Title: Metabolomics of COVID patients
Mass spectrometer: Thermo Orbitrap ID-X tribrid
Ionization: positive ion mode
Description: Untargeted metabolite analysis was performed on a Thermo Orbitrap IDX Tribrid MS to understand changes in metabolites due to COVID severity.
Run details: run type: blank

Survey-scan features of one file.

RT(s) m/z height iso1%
255 134.9589 5.3e6 -
256 131.9507 3.9e6 -
256 149.9612 3.6e6 -
257 116.9861 6.0e6 -
261 131.9507 4.1e6 -
262 84.9600 1.4e7 -
263 84.9600 1.4e7 -
264 84.9599 1.3e7 -
265 116.9861 6.5e6 -
266 118.9792 3.5e6 -
266 116.9861 6.3e6 -
267 84.9600 1.3e7 -
267 163.9770 1.9e7 -
268 84.9600 1.4e7 -
268 131.9507 4.1e6 -
270 84.9600 1.4e7 -
271 84.9600 1.5e7 -
272 84.9600 1.5e7 -
273 116.9862 6.1e6 -
274 131.9507 4.0e6 -
274 84.9600 1.5e7 -
276 84.9600 1.4e7 -
276 118.9792 3.7e6 -
277 84.9600 1.4e7 -
280 84.9600 1.5e7 -
280 116.9862 6.4e6 -
280 134.9589 5.8e6 -
282 131.9507 3.9e6 -
284 84.9600 1.5e7 -
285 131.9507 3.7e6 -
286 134.9590 6.0e6 -
286 131.9507 3.9e6 -
287 84.9600 1.5e7 -
288 116.9862 6.3e6 -
289 84.9600 1.5e7 -
292 84.9600 1.5e7 -
293 118.9792 3.8e6 -
294 84.9600 1.5e7 -
295 134.9589 6.3e6 -
295 118.9792 4.1e6 -
296 84.9600 1.4e7 -
296 118.9792 4.0e6 -
297 84.9600 1.4e7 -
298 118.9792 4.3e6 -
299 84.9600 1.5e7 -
299 116.9861 7.2e6 -
302 118.9792 4.6e6 -
302 116.9861 7.1e6 -
304 84.9600 1.5e7 -
304 116.9862 6.9e6 -
306 84.9600 1.4e7 -
309 118.9792 4.7e6 -
310 84.9600 1.4e7 -
310 134.9589 6.4e6 -
311 116.9861 7.5e6 -
312 131.9507 3.6e6 -
312 84.9600 1.5e7 -
312 116.9861 7.2e6 -
314 84.9600 1.3e7 -
315 116.9861 7.6e6 -
318 84.9600 1.4e7 -
319 84.9600 1.4e7 -
319 84.9600 1.4e7 -
319 118.9793 4.3e6 -
320 84.9600 1.4e7 -
321 84.9600 1.4e7 -
323 116.9861 7.1e6 -
325 134.9589 6.7e6 -
327 84.9600 1.5e7 -
327 84.9601 1.4e7 -
329 84.9600 1.4e7 -
329 118.9792 5.1e6 -
331 84.9600 1.5e7 -
331 134.9589 7.2e6 -
332 116.9862 7.5e6 -
335 84.9600 1.5e7 -
337 84.9600 1.5e7 -
337 116.9862 7.6e6 -
340 84.9600 1.5e7 -
343 84.9600 1.4e7 -
344 134.9589 7.4e6 -
344 118.9792 5.1e6 -
346 84.9600 1.5e7 -
346 116.9862 8.4e6 -
346 118.9792 5.8e6 -
348 84.9600 1.3e7 -
349 134.9590 7.5e6 -
350 84.9600 1.4e7 -
355 131.9507 3.6e6 -
357 163.9769 2.3e7 -
357 116.9862 8.5e6 -
359 116.9862 8.3e6 -
365 84.9600 1.5e7 -
367 118.9792 5.8e6 -
371 118.9793 5.1e6 -
372 116.9861 7.8e6 -
374 118.9792 6.2e6 -
374 84.9600 1.5e7 -
374 134.9589 9.1e6 -
375 84.9600 1.5e7 -
